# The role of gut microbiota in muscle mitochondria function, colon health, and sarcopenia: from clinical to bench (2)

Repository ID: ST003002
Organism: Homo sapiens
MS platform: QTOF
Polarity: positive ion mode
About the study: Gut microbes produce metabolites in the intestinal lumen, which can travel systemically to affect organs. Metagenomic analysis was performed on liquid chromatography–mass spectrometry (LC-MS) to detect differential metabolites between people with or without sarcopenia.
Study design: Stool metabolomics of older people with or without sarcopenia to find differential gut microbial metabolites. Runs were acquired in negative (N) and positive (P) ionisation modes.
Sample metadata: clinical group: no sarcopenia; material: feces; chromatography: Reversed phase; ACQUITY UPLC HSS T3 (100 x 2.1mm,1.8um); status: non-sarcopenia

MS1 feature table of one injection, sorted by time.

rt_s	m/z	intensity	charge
326	612.580	7.1e2	-
326	605.167	6.8e2	-
326	614.173	5.9e2	-
326	605.368	4.8e2	-
326	1016.586	4.7e2	-
326	605.959	3.8e2	-
326	1014.263	3.8e2	3
327	1008.944	1.6e3	3
327	1007.288	1.6e3	3
327	766.698	1.2e3	-
327	612.780	1.1e3	-
327	765.458	9.9e2	2
327	774.214	9.3e2	-
327	613.771	9.1e2	-
327	766.449	7.6e2	2
327	1010.596	7.1e2	3
327	763.947	7.0e2	-
327	621.386	6.8e2	-
327	622.378	6.8e2	-
327	765.208	5.9e2	2
327	1016.253	5.6e2	-
327	613.974	5.6e2	-
327	767.201	5.4e2	-
327	613.182	5.4e2	-
327	611.789	5.2e2	-
327	763.697	4.9e2	2
327	611.991	4.5e2	-
327	611.590	3.6e2	-
327	1023.617	1.4e3	3
327	1021.964	1.3e3	3
327	621.586	1.2e3	-
327	621.786	9.9e2	-
327	776.715	9.9e2	-
327	622.577	9.5e2	-
327	777.705	8.8e2	2
327	622.777	8.7e2	-
327	774.951	8.3e2	-
327	776.466	8.2e2	2
327	620.596	7.5e2	-
327	613.571	7.2e2	-
327	621.986	7.0e2	-
327	1025.273	6.1e2	3
327	620.794	6.0e2	-
327	776.213	5.9e2	-
327	1029.274	5.6e2	-
327	774.704	5.4e2	2
327	622.978	4.6e2	-
327	1029.607	4.6e2	-
327	778.946	4.5e2	-
327	623.767	4.3e2	-
327	1030.928	4.1e2	-
327	625.972	4.0e2	-
327	614.565	3.6e2	-
328	784.470	1.4e3	2
328	630.390	1.2e3	-
328	631.584	1.0e3	-
328	787.472	9.7e2	2
328	630.791	9.2e2	-
328	630.190	9.0e2	-
328	629.400	7.8e2	-
328	777.456	6.9e2	2
328	788.463	6.5e2	2
328	632.175	6.2e2	-
328	631.182	5.9e2	-
328	629.199	5.6e2	-
328	787.220	5.6e2	2
328	623.567	5.4e2	-
328	620.393	4.9e2	-
328	785.712	4.7e2	2
328	630.992	4.2e2	-
328	779.197	4.0e2	-
328	1038.294	1.5e3	3
328	1036.639	1.4e3	3
328	639.397	1.2e3	-
328	630.592	1.1e3	-
328	631.382	1.1e3	-
328	798.729	8.8e2	-
328	796.227	8.7e2	-
328	788.711	8.4e2	2
328	629.601	8.1e2	-
328	639.597	7.9e2	-
328	1039.948	7.7e2	3
328	1054.624	7.1e2	3
328	643.381	5.5e2	-
328	631.783	5.5e2	-
328	632.373	5.3e2	-
328	1043.950	5.3e2	-
328	629.802	5.3e2	-
328	785.959	5.2e2	-
328	632.573	5.1e2	-
328	639.799	4.8e2	-
328	1044.284	4.7e2	-
328	797.216	4.4e2	-
328	1045.603	3.8e2	-
328	634.777	3.5e2	-
329	792.997	1.6e3	2
329	1052.969	1.4e3	3
329	639.196	1.4e3	-
329	795.477	1.3e3	2
329	1051.314	1.2e3	3
329	640.389	1.1e3	-
329	640.187	1.0e3	-
329	799.718	1.0e3	2
329	799.968	9.8e2	-
329	798.480	9.1e2	2
329	639.988	8.2e2	-
329	638.995	8.0e2	-
329	638.004	6.4e2	-
329	796.965	6.1e2	-
329	641.180	5.9e2	-
329	799.468	5.8e2	-
329	798.229	5.6e2	-
329	1058.625	5.2e2	3
329	1060.611	4.4e2	-
329	800.959	4.3e2	-
329	638.607	3.9e2	-
329	641.580	3.2e2	-
329	1065.990	1.5e3	3
329	806.483	1.4e3	2
329	648.002	1.4e3	-
329	648.202	1.4e3	-
329	648.993	1.2e3	-
329	649.193	1.2e3	-
329	1067.646	1.2e3	3
329	647.801	1.1e3	-
329	638.206	9.9e2	-
329	810.724	9.1e2	2
329	809.485	9.0e2	2
329	648.793	8.7e2	-
329	647.011	8.6e2	-
329	648.402	8.4e2	-
329	649.395	8.3e2	-
329	647.209	7.0e2	-
329	807.972	7.0e2	2
329	640.589	6.7e2	-
329	638.405	6.3e2	-
329	646.808	6.2e2	-
329	809.232	5.9e2	2
329	1069.299	5.6e2	3
329	650.184	5.3e2	-
329	649.785	5.1e2	-
329	652.188	4.9e2	-
329	1074.954	4.1e2	3
329	811.966	3.4e2	-
329	811.717	3.1e2	-
329	187.064	2.8e2	-
330	656.807	1.6e3	-
330	657.007	1.4e3	-
330	817.489	1.3e3	2
330	656.607	1.2e3	-
330	1082.320	1.1e3	3
330	657.998	1.1e3	-
330	1080.664	1.1e3	3
330	655.816	9.4e2	-
330	821.732	8.0e2	-
330	656.016	8.0e2	-
330	1083.976	6.6e2	3
330	821.484	6.4e2	2
330	656.216	5.6e2	-
330	658.991	5.2e2	-
330	649.985	5.2e2	-
330	647.413	5.2e2	-
330	655.615	5.0e2	-
330	818.978	4.9e2	-
330	657.409	4.4e2	-
330	822.973	3.9e2	-
330	1089.631	3.8e2	-
330	1072.965	3.1e2	3
330	665.611	1.5e3	-
330	828.498	1.3e3	2
330	657.799	1.3e3	-
330	665.413	1.3e3	-
330	664.821	1.0e3	-
330	657.209	1.0e3	-
330	664.620	8.9e2	-
330	657.599	8.7e2	-
330	820.490	7.9e2	2
330	829.245	7.8e2	-
330	667.005	6.7e2	-
330	658.199	6.4e2	-
330	658.790	6.0e2	-
330	831.247	5.6e2	2
330	820.238	5.4e2	2
330	670.199	5.3e2	-
330	669.796	5.2e2	-
330	666.214	5.1e2	-
330	829.983	4.9e2	-
330	830.235	4.6e2	-
330	1087.977	4.1e2	-
330	660.199	3.0e2	-
331	826.015	1.6e3	2
331	666.604	1.5e3	-
331	665.813	1.4e3	-
331	1096.996	1.3e3	3
331	666.013	1.1e3	-
331	666.804	1.1e3	-
331	1095.339	1.1e3	3
331	842.504	9.1e2	2
331	666.404	8.9e2	-
331	831.498	7.8e2	2
